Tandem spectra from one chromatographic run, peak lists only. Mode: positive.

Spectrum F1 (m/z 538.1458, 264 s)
  223.0628: 100
  281.0507: 90
  521.1167: 50
  207.0312: 47
  538.1434: 46
  299.0611: 17
  297.0806: 12
  503.1045: 10
  521.3847: 3
  415.0370: 3

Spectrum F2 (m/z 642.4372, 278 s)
  505.3524: 100
  625.4132: 85
  385.2934: 64
  487.3375: 36
  369.2228: 25
  467.3786: 25
  239.2341: 22
  453.3571: 19
  439.3422: 9
  105.0707: 8

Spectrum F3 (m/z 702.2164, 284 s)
  702.2110: 100
  371.1004: 45
  355.0699: 43
  429.0885: 31
  445.1201: 31
  341.0181: 18
  281.0511: 12
  667.1756: 11
  223.0626: 10
  266.9990: 8

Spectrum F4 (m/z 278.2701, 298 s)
  149.0226: 100
  205.0850: 23
  158.0120: 16
  98.9757: 8
  121.0293: 4
  261.2401: 3
  218.0677: 2
  243.1233: 1
  158.9962: 1

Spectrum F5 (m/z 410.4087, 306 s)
  393.2906: 100
  410.4113: 76
  150.0276: 55
  149.0246: 50
  59.0636: 42
  151.0285: 30
  132.1371: 23
  280.1688: 14
  167.0373: 9
  168.0370: 9

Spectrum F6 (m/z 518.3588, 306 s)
  381.3000: 100
  159.0663: 60
  441.3239: 37
  501.3316: 9
  483.3655: 8
  265.2529: 5
  501.3558: 4
  483.3922: 4
  301.1348: 2
  227.1411: 2

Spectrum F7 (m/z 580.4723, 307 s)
  302.1454: 100
  301.1409: 96
  580.4743: 41
  59.0633: 3
  562.5214: 1
  520.2527: 1
  520.3270: 1

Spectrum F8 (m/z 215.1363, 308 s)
  113.9512: 100
  154.9771: 94
  173.1294: 35
  131.0815: 24
  131.9599: 19
  174.0098: 12
  71.9417: 11
  69.9613: 10
  198.1292: 8
  181.1209: 8

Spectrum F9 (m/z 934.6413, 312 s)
  934.6390: 100
  749.4226: 21
  693.3633: 11
  527.3002: 9
  731.4166: 8
  637.3005: 7
  805.4893: 7
  471.2380: 5
  581.2380: 5
  675.3527: 5

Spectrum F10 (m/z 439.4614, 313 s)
  88.1136: 100
  439.4630: 86
  398.2933: 31
  422.3560: 17
  352.3528: 16
  352.3686: 8
  173.0418: 8
  379.1078: 7
  102.1287: 6
  239.1511: 6

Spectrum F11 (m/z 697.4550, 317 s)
  697.4594: 100
  475.2967: 45
  363.1743: 31
  419.2343: 29
  680.4462: 11
  679.4502: 7
  307.1057: 6
  624.3978: 3
  205.1617: 2
  512.2631: 2

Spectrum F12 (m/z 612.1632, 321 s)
  612.1600: 100
  281.0514: 90
  355.0691: 84
  297.0807: 45
  223.0634: 23
  595.1386: 22
  207.0309: 12
  373.0845: 9
  299.0626: 8
  371.1002: 7

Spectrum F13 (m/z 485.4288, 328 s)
  485.4299: 100
  59.0626: 25
  468.3846: 6
  198.1161: 4
  301.1405: 4
  425.3250: 3
  467.4535: 3
  426.3360: 1
  384.3399: 1
  440.4111: 1

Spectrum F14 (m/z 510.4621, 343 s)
  510.4620: 100
  59.0634: 20
  493.4138: 8
  493.4861: 4
  469.3233: 4
  493.3915: 3
  469.3415: 3
  223.0980: 2
  232.1451: 2
  432.8261: 2

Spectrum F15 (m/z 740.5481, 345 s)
  740.5497: 100
  88.1133: 7
  557.5129: 5
  350.3521: 5
  680.4397: 5
  350.3280: 4
  723.4666: 2
  551.8583: 2
  576.7718: 2
  459.2726: 1

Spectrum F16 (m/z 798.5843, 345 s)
  391.2836: 100
  798.5842: 33
  149.0236: 20
  279.1573: 9
  167.0345: 6
  408.3077: 5
  261.1431: 3
  408.4235: 2
  738.4246: 2
  113.1333: 2

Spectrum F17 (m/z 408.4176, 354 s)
  149.0234: 100
  391.2832: 64
  167.0340: 14
  408.4191: 11
  279.1588: 10
  261.1481: 3
  71.0874: 3
  113.1327: 3
  326.3414: 3
  195.1230: 2

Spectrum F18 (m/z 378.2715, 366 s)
  378.2743: 100
  100.1122: 25
  369.2682: 23
  162.9468: 20
  264.2703: 11
  222.0200: 9
  343.2246: 5
  184.0707: 5
  297.0132: 4
  256.9563: 3

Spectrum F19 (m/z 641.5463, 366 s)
  641.5489: 100
  59.0626: 12
  284.2613: 1
  301.1445: 1

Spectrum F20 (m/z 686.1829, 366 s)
  686.1823: 100
  391.2834: 97
  355.0703: 71
  371.1021: 49
  279.1576: 28
  281.0522: 25
  149.0215: 22
  223.0620: 13
  266.9984: 12
  429.0914: 12

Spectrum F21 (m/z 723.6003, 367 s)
  723.5981: 100
  664.5242: 25
  540.5298: 14
  510.5157: 2
  534.5272: 1
  516.5072: 1

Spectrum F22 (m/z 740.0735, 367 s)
  681.5017: 100
  557.5092: 54
  680.4968: 47
  556.5054: 34
  740.0731: 8
  146.9811: 2

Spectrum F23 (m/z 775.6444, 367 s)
  717.5896: 100
  184.0730: 22
  775.6443: 16
  699.5835: 1

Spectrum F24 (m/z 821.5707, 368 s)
  739.5706: 100
  821.5751: 85
  680.4964: 26
  556.5026: 10
  818.5503: 3
  723.6078: 3
  790.5481: 2
  740.5820: 1

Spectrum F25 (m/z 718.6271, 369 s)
  184.0732: 100
  185.0762: 22
  700.5792: 7
  124.9996: 3
  716.3044: 2

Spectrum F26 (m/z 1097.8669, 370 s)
  739.5720: 100
  1097.8662: 73
  680.4870: 21
  740.5726: 17
  680.5249: 9
  740.5369: 8
  681.5159: 7
  1066.9590: 6
  1035.7699: 6
  1057.8053: 4

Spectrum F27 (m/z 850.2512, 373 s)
  850.2497: 100
  355.0704: 45
  371.1015: 34
  445.1201: 22
  815.2102: 20
  429.0887: 18
  341.0179: 12
  281.0512: 11
  503.1065: 7
  266.9992: 5

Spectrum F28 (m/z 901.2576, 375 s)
  901.2615: 100
  641.5500: 19
  69.0468: 8
  841.5215: 5
  884.5473: 5
  865.5042: 3
  841.5679: 3
  884.4624: 3
  841.0909: 2
  841.2097: 2

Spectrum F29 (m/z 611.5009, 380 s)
  611.4979: 100
  499.2429: 18
  555.3011: 13
  59.0629: 9
  356.0690: 4
  443.1697: 3
  594.4519: 2
  387.1190: 2
  593.3701: 1
  355.0709: 1

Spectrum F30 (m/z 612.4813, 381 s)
  612.4887: 100
  539.3899: 30
  269.1020: 16
  251.0896: 12
  549.4526: 9
  223.0959: 7
  183.1368: 4
  500.2415: 3
  477.3952: 3
  595.4609: 3

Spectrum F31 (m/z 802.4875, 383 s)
  802.4943: 100
  715.4589: 51
  532.2346: 25
  445.2041: 21
  579.5339: 2
  223.9684: 1
  668.1385: 1
  463.2240: 1
  799.9221: 1

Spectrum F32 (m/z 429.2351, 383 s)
  429.2364: 100
  59.0658: 9
  102.1299: 1

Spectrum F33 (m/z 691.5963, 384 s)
  413.2673: 100
  301.1406: 29
  691.5976: 17
  88.1129: 2
  545.4590: 2

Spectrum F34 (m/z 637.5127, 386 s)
  637.5110: 100
  59.0642: 17
  350.1951: 10
  620.4997: 8
  225.1215: 6
  602.4993: 5
  579.5257: 5
  620.4741: 4
  359.2677: 3
  573.4046: 3

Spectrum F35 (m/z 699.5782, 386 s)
  699.5814: 100
  184.0752: 13
  682.4879: 7
  601.4899: 2
  59.0628: 2
  301.1315: 1
  264.2682: 1
  640.5230: 1

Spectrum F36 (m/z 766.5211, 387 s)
  581.5419: 100
  580.5377: 23
  579.5348: 16
  292.2280: 4
  341.2918: 2
  328.2938: 1
  184.0723: 1
  327.2936: 1
  253.2490: 1

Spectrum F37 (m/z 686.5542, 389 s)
  391.2839: 100
  686.5559: 39
  279.1585: 32
  149.0228: 30
  523.4739: 22
  413.2896: 10
  205.0837: 9
  441.3210: 6
  167.0337: 6
  408.3098: 5

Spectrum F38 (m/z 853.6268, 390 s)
  853.6147: 100
  795.5021: 38
  795.5261: 30
  790.5035: 27
  580.5312: 26
  579.5386: 24
  793.5109: 20
  790.4661: 11
  766.5210: 9
  575.4200: 9

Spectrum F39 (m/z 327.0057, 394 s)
  327.0062: 100
  98.9843: 89
  174.9925: 64
  250.9996: 61
  215.0227: 50
  152.0614: 39
  286.1693: 32
  251.0451: 32
  153.0689: 27
  310.2313: 27

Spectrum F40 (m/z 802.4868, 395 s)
  802.4906: 100
  715.4542: 58
  532.2354: 27
  445.2039: 20
  223.9726: 2
  579.5338: 1
  463.2035: 1
  136.9309: 1
  389.1758: 1

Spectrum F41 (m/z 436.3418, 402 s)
  436.3387: 100
  391.2899: 46
  354.3734: 41
  149.0231: 35
  377.1269: 30
  419.3148: 19
  395.0996: 16
  261.0431: 13
  279.1666: 10
  217.0505: 10

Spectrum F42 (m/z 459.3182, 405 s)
  301.1403: 100
  69.0469: 76
  459.3150: 50
  149.0263: 21
  399.3112: 18
  442.3226: 15
  414.9905: 9
  399.1088: 7
  376.2155: 6
  301.2090: 6

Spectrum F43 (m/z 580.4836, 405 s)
  302.1440: 100
  301.1411: 93
  563.4665: 37
  517.4576: 12
  293.1759: 10
  275.1611: 9
  229.1586: 4
  517.4876: 3
  247.1692: 3
  257.1523: 3

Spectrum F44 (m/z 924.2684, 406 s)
  924.2690: 100
  371.1019: 34
  355.0705: 34
  429.0890: 30
  445.1207: 22
  889.2317: 21
  341.0188: 12
  281.0512: 9
  519.1379: 5
  503.1069: 5

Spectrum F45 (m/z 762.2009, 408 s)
  762.1984: 100
  373.0983: 20
  371.1000: 19
  355.0702: 16
  357.0671: 15
  356.0661: 10
  372.1011: 10
  431.0891: 7
  267.0008: 4
  281.0469: 4

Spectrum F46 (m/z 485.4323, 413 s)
  485.4372: 100
  59.0628: 31
  468.4190: 19
  425.3219: 12
  425.1930: 8
  284.2792: 7
  467.2391: 6
  257.2650: 6
  425.3341: 6
  383.1317: 6

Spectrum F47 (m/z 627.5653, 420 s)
  627.5654: 100
  610.5156: 11
  59.0631: 11
  413.2669: 5
  310.2485: 4
  309.2380: 4
  301.1435: 2
  328.2572: 2
  296.2303: 2
  295.2208: 2

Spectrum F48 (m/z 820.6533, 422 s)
  762.5998: 100
  820.6542: 19
  184.0732: 11

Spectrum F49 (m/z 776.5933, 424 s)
  776.5853: 100
  768.5989: 73
  725.5166: 17
  579.5244: 15
  716.4630: 12
  769.5916: 7
  601.5138: 6
  672.4707: 6
  585.5438: 6
  574.5261: 6

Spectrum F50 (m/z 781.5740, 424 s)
  781.5767: 100
  492.3474: 22
  646.4431: 8
  579.5314: 7
  741.4675: 2
  646.9600: 2
  493.3488: 2
  503.3745: 2
  722.5303: 2
  534.5336: 1

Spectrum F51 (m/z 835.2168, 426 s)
  835.2205: 100
  557.5383: 25
  371.1043: 21
  372.0997: 17
  356.0702: 16
  430.0908: 12
  445.1186: 11
  355.0676: 10
  446.1157: 10
  342.0124: 9

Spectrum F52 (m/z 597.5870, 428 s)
  534.5217: 100
  264.2678: 42
  552.5356: 39
  597.5835: 12
  535.5255: 11
  553.5397: 6
  252.2719: 6
  516.5153: 5
  282.2780: 5
  265.2663: 4

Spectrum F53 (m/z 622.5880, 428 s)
  622.5836: 100
  71.0625: 35
  605.4935: 32
  536.5235: 26
  265.2691: 23
  554.5328: 21
  534.5309: 21
  264.2723: 14
  554.5490: 13
  536.5490: 12

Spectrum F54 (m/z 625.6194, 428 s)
  625.6234: 100
  534.5221: 71
  264.2692: 29
  552.5375: 29
  74.0980: 16
  516.5168: 9
  252.2667: 4
  282.2896: 3
  504.5322: 2
  565.3215: 1

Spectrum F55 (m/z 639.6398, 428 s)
  639.6387: 100
  88.1137: 38
  534.5215: 22
  552.5378: 10
  264.2685: 7
  516.5093: 1
  282.2809: 1
  637.5842: 1

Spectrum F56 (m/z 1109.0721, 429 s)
  1109.0662: 100
  557.5411: 69
  558.5416: 8
  536.5226: 1

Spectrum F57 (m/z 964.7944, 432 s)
  574.5156: 100
  964.7888: 59
  413.2655: 18

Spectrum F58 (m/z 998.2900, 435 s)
  998.2877: 100
  371.1017: 29
  355.0704: 26
  429.0892: 22
  445.1205: 19
  963.2524: 18
  503.1072: 12
  341.0185: 10
  281.0512: 9
  519.1382: 4

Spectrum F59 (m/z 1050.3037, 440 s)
  1050.3032: 100
  990.1406: 9
  965.4130: 7
  1019.9050: 7
  69.0462: 6
  989.0760: 5
  990.4185: 4
  990.4461: 3
  990.5858: 3
  971.1100: 3

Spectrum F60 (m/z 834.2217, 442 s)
  834.2153: 100
  371.1006: 27
  355.0694: 24
  445.1185: 16
  429.0879: 12
  341.0178: 8
  281.0509: 6
  266.9988: 4
  223.0626: 3
  297.0809: 2

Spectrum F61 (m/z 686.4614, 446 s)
  391.2838: 100
  279.1581: 36
  149.0227: 33
  205.0848: 9
  167.0335: 9
  408.3154: 5
  261.1471: 3
  523.4642: 2
  113.1320: 2
  408.2927: 2

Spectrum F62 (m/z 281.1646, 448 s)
  151.0281: 100
  150.0262: 86
  149.0231: 51
  281.1633: 24
  207.0918: 19
  206.0890: 8
  121.0273: 4
  122.0323: 4
  123.0322: 4
  205.0846: 3

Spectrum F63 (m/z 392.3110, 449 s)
  149.0226: 100
  150.0261: 51
  167.0338: 11
  280.1627: 7
  168.0366: 6
  279.1578: 4
  71.0873: 3
  262.1515: 2
  113.1331: 2
  57.0722: 2

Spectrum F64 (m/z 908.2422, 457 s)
  908.2336: 100
  355.0712: 24
  371.1016: 22
  445.1226: 17
  429.0893: 10
  341.0166: 5
  281.0538: 5
  519.1364: 3
  267.0014: 3
  813.3461: 2

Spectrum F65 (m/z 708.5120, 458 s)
  708.5034: 100
  663.4528: 31
  607.3868: 18
  551.3295: 11
  495.2653: 8
  439.1965: 3
  383.1357: 1
  691.6180: 1
  551.3736: 1
  430.2509: 1

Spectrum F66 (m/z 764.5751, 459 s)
  764.5687: 100
  579.5315: 44
  102.1284: 12
  663.4481: 4
  607.3893: 1
  551.3248: 1
  495.2685: 1
  101.1085: 1

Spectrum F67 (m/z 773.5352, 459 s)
  773.5402: 100
  111.0922: 25
  413.2768: 10

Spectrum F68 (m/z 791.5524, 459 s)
  791.5557: 100
  129.1021: 32
  87.0562: 13
  184.0705: 12
  685.4036: 4
  685.4319: 3
  185.0765: 3
  129.1415: 2
  731.4255: 1
  487.8049: 1

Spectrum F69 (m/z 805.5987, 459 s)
  143.1537: 100
  805.5952: 70
  414.2700: 22
  415.2688: 20
  413.2581: 10
  143.1170: 7
  745.8137: 6
  745.5112: 4
  143.1311: 2
  101.1055: 2

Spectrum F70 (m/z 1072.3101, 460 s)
  1072.3051: 100
  355.0697: 24
  371.1011: 23
  1037.2693: 17
  445.1201: 16
  429.0883: 16
  503.1069: 8
  281.0510: 7
  341.0178: 7
  519.1375: 3

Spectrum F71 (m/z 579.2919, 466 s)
  301.1411: 100
  579.2936: 19

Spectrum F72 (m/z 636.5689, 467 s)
  601.5196: 100
  619.5769: 57
  601.5502: 45
  59.0633: 38
  341.1000: 26
  88.1117: 22
  619.4346: 11
  339.2706: 9
  102.1313: 5

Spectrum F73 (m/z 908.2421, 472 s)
  908.2372: 100
  371.1006: 19
  355.0694: 19
  445.1194: 14
  429.0876: 9
  281.0499: 6
  341.0169: 6
  266.9989: 3
  519.1398: 2
  297.0793: 2

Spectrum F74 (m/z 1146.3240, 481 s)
  1146.3262: 100
  355.0703: 17
  1111.2892: 16
  371.1011: 16
  429.0891: 15
  445.1201: 12
  503.1064: 6
  341.0180: 5
  281.0509: 5
  519.1385: 3

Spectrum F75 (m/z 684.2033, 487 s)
  684.2017: 100
  429.0875: 26
  341.0173: 16
  355.0694: 10
  221.0842: 4
  281.0506: 3
  207.0321: 2
  266.9998: 2
  400.9828: 2
  147.0650: 1

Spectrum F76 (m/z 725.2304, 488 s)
  725.2278: 100
  335.1241: 45
  665.4609: 41
  413.2674: 40
  609.3951: 15
  59.0648: 7
  664.4514: 3
  664.4731: 3
  335.1614: 3
  690.4979: 2

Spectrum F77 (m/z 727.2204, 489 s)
  686.4412: 100
  449.3670: 63
  727.2176: 58
  710.4985: 19
  710.4666: 10
  667.1599: 10
  667.2543: 10
  59.0629: 10
  666.8897: 9
  337.1146: 7

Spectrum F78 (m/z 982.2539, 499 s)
  982.2564: 100
  371.1010: 15
  355.0705: 14
  445.1200: 11
  429.0889: 7
  341.0183: 4
  281.0512: 4
  519.1391: 2
  266.9988: 2
  503.1064: 1

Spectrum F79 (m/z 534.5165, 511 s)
  534.5226: 100
  516.5142: 26
  264.2680: 17
  294.2787: 5
  439.1257: 3
  397.0464: 3
  282.2776: 3
  517.3376: 2
  252.2661: 2
  88.1122: 1

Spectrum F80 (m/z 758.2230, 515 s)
  758.2209: 100
  281.0512: 16
  503.1067: 13
  429.0858: 9
  341.0166: 8
  355.0701: 5
  415.0362: 5
  221.0835: 3
  147.0654: 2
  326.9645: 1

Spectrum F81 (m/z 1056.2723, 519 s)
  1056.2755: 100
  371.1003: 16
  355.0684: 14
  445.1200: 11
  429.0892: 7
  341.0182: 4
  281.0505: 3
  519.1396: 2
  503.1064: 2
  266.9979: 1

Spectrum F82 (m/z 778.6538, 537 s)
  743.6188: 100
  778.6586: 90
  473.3281: 30
  221.0479: 22
  725.6101: 14
  761.6306: 11
  193.0149: 7
  461.2907: 5
  710.3935: 5
  713.5781: 4

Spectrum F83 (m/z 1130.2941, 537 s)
  1130.2931: 100
  371.1012: 16
  355.0702: 11
  445.1205: 10
  429.0880: 7
  341.0199: 4
  281.0514: 3
  519.1404: 2
  503.1058: 2
  267.0004: 1

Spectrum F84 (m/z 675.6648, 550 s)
  640.6279: 100
  360.3521: 39
  675.6659: 17
  658.6391: 4

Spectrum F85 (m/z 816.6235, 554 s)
  756.6061: 100
  696.5844: 22
  337.2407: 10
  757.6096: 4
  397.2904: 1

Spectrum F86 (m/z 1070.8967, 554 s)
  680.6199: 100
  413.2654: 90
  1070.8982: 77
  414.2693: 2

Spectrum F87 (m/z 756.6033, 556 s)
  756.6066: 100
  696.5829: 36
  337.2424: 18
  397.2938: 2
  416.3129: 1
  636.5300: 1

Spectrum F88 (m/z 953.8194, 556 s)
  640.6248: 100
  675.6680: 35
  279.1596: 29
  953.8171: 16
  205.0836: 7
  360.3539: 6
  149.0236: 6
  846.5406: 3
  658.6339: 3
  658.6632: 2

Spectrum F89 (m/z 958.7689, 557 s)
  680.6219: 100
  958.7714: 37
  301.1411: 26
  679.6209: 1

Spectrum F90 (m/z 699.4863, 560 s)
  699.4925: 100
  601.5156: 23
  579.5324: 18
  429.2971: 1
  682.4703: 1

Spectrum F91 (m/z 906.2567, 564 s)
  906.2606: 100
  429.0889: 17
  355.0693: 13
  341.0187: 4
  281.0512: 4
  221.0848: 3
  503.1092: 2
  295.1037: 1
  889.2322: 1
  415.0405: 1

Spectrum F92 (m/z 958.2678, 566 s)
  958.2769: 100
  680.6191: 77
  663.4579: 22
  301.1389: 17
  863.5121: 7
  680.4855: 7
  821.4863: 6
  897.8990: 5
  851.5248: 5
  881.5399: 5

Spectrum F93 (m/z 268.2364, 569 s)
  268.2380: 100
  143.1560: 31
  209.1653: 27
  251.1859: 26
  152.1105: 19
  165.9563: 18
  84.0829: 16
  177.0551: 15
  126.0944: 14
  191.1512: 8

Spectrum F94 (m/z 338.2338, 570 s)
  59.0635: 100
  338.2335: 56
  60.0828: 32
  321.3162: 22
  205.0866: 18
  149.0219: 18
  60.0654: 15
  303.2961: 10
  280.0953: 10
  268.2599: 6

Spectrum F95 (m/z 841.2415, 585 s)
  355.0692: 100
  841.2410: 89
  371.1013: 83
  429.0884: 42
  281.0509: 41
  445.1196: 35
  341.0190: 29
  223.0623: 18
  266.9986: 17
  297.0817: 15

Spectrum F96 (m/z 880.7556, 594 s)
  880.7527: 100
  355.0701: 31
  371.1015: 27
  356.0712: 18
  357.0679: 18
  373.1001: 17
  372.1012: 16
  281.0515: 15
  429.0887: 13
  431.0873: 11

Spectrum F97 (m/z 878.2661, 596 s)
  878.2544: 100
  355.0696: 94
  371.1005: 88
  429.0867: 37
  445.1199: 36
  281.0506: 33
  341.0169: 29
  223.0646: 17
  297.0821: 16
  266.9980: 15

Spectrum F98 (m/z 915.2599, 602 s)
  915.2670: 100
  355.0701: 92
  371.1019: 88
  429.0893: 45
  445.1209: 43
  281.0517: 33
  341.0185: 31
  266.9993: 14
  297.0812: 12
  503.1078: 12

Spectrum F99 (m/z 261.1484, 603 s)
  98.9761: 100
  159.0325: 29
  99.9804: 29
  139.9998: 27
  160.0349: 26
  141.0052: 25
  158.9950: 20
  242.9728: 19
  201.0664: 17
  200.9215: 17

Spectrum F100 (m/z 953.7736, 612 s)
  846.5494: 100
  355.0707: 89
  371.1011: 88
  429.0910: 45
  281.0493: 43
  445.1205: 42
  356.0709: 40
  372.1059: 37
  341.0178: 35
  876.5967: 27

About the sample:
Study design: Macrophages from wild type and RAGE knockout mice were left untreated or exposed to BSA control, palmitate plus oleate, or conditioned media from adipocytes treated with BSA or palmitate plus oleate. The study examines how fatty acids and genotype affect macrophage lipid levels, with 4 replicates per group.
Material: lipid standards
Run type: standard
Method: QTOF positive mode
Data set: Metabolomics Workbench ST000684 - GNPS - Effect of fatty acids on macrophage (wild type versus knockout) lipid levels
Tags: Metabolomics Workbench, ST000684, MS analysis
